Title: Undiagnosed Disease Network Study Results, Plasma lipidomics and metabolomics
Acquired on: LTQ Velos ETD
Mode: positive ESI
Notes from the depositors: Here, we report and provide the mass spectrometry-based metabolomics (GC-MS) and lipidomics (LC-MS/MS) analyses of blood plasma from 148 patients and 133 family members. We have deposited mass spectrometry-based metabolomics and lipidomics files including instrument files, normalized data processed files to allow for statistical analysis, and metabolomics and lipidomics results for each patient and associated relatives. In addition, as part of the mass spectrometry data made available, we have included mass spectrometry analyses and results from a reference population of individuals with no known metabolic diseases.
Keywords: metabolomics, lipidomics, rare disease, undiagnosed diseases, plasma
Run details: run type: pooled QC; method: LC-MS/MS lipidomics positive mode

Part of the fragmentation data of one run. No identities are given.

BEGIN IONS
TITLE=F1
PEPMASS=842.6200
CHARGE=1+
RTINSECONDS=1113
184.073 999
621.484 523
478.330 205
820.515 190
624.295 182
526.330 177
146.982 164
599.495 152
745.472 135
282.035 85
END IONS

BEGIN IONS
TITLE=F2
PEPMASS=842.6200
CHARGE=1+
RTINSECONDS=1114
784.634 999
804.608 939
805.658 336
783.714 206
184.060 64
745.441 37
782.779 36
END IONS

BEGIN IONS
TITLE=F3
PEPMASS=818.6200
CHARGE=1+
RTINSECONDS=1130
760.710 999
184.033 777
780.568 501
759.611 157
781.639 101
800.686 20
END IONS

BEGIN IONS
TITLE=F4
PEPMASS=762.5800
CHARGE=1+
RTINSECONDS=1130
184.073 999
185.077 412
186.078 409
187.081 84
125.000 33
END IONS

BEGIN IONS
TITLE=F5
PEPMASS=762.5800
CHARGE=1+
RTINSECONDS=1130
184.016 999
185.020 475
185.991 396
186.990 76
END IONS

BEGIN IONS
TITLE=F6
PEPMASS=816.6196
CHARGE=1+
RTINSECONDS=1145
184.014 999
674.849 237
675.645 184
758.558 173
799.676 140
550.323 131
504.441 99
502.419 73
757.541 67
505.371 48
END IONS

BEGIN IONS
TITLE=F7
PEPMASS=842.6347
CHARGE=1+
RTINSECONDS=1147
659.501 999
184.073 830
146.982 539
637.519 200
783.501 128
513.238 56
141.105 43
502.316 39
374.171 36
697.839 35
END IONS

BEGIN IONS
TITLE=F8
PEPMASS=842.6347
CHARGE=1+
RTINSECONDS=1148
783.536 999
784.624 414
659.619 163
782.677 55
184.131 30
END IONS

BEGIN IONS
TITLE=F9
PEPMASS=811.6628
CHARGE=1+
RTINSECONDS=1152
184.046 999
185.056 296
753.679 126
186.078 110
751.576 31
END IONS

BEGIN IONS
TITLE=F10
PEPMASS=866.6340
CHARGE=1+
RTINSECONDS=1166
808.660 999
806.636 785
528.433 406
807.606 374
610.406 210
478.434 134
462.476 58
830.614 54
464.462 54
502.441 51
END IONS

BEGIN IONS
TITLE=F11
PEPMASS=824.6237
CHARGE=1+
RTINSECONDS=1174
765.617 999
766.623 792
184.083 344
185.105 108
764.678 72
807.703 51
641.603 45
625.644 42
682.922 41
186.085 36
END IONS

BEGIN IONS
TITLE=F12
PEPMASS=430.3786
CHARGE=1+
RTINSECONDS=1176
430.380 999
165.091 280
164.083 183
205.122 63
387.326 8
166.094 7
END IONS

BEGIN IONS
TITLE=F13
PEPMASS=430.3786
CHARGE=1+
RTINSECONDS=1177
165.110 999
205.137 775
164.104 756
387.348 235
166.059 104
401.386 63
163.133 63
136.088 62
411.401 58
219.170 49
END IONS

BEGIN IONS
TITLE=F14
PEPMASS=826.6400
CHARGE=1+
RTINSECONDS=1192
767.568 999
768.552 715
184.078 225
627.539 155
766.494 140
464.415 113
463.401 112
462.382 102
808.674 93
643.531 83
END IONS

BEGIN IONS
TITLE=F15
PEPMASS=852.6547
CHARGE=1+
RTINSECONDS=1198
793.578 999
794.592 902
852.667 524
735.560 461
834.865 271
554.554 198
770.547 197
520.392 142
478.448 140
792.726 139
END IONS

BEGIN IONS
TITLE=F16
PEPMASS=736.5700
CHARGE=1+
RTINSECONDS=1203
184.073 999
185.077 244
186.078 101
125.000 26
END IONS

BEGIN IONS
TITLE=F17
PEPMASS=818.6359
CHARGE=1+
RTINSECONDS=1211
760.622 999
759.572 324
184.038 245
758.598 47
800.830 24
END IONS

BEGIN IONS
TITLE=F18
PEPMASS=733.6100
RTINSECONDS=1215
184.073 999
185.077 251
186.078 103
END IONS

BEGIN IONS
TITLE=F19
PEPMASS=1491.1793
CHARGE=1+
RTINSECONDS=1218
943.620 999
760.572 821
731.596 550
774.601 80
745.633 31
END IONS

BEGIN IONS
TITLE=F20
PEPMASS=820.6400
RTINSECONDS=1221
184.060 999
761.585 690
782.646 234
637.581 122
762.652 98
783.692 33
760.682 23
END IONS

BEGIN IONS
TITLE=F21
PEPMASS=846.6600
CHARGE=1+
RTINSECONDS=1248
808.591 999
788.641 595
809.619 295
184.007 280
787.620 178
663.664 36
786.849 29
749.603 28
END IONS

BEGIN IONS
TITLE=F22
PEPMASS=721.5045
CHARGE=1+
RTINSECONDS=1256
184.147 999
596.638 423
280.295 389
597.564 260
663.596 247
281.325 227
434.398 166
580.778 125
579.863 108
578.831 70
END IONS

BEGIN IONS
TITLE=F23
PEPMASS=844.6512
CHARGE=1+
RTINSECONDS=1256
786.769 999
785.633 541
184.063 369
785.013 35
550.398 31
661.747 23
534.478 23
END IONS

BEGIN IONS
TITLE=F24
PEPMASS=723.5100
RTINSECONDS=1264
625.516 999
603.535 762
184.073 467
186.078 248
146.982 231
185.077 218
120.966 179
599.497 145
577.521 76
598.554 75
END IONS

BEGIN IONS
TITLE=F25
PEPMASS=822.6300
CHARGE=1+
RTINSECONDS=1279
184.042 999
763.580 344
762.648 74
639.570 71
680.643 56
822.628 53
184.967 52
506.444 33
528.362 31
508.393 26
END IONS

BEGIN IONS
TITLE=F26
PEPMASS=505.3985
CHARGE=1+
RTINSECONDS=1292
496.826 999
497.445 357
487.268 132
447.391 76
488.369 35
266.252 33
433.418 26
341.324 25
399.803 24
446.690 23
END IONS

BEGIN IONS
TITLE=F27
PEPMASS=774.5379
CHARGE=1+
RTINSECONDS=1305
731.483 999
633.527 172
184.016 117
414.249 74
651.540 72
481.207 36
463.216 27
185.004 25
END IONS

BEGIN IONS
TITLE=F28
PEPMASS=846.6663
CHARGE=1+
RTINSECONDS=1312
788.671 999
787.641 230
184.039 228
786.676 35
END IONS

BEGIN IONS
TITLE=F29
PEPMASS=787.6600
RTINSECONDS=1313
184.020 999
185.015 131
769.755 111
186.101 34
768.580 30
END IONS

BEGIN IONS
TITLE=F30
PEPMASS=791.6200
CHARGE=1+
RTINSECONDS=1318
184.073 999
185.077 281
186.078 179
125.000 39
END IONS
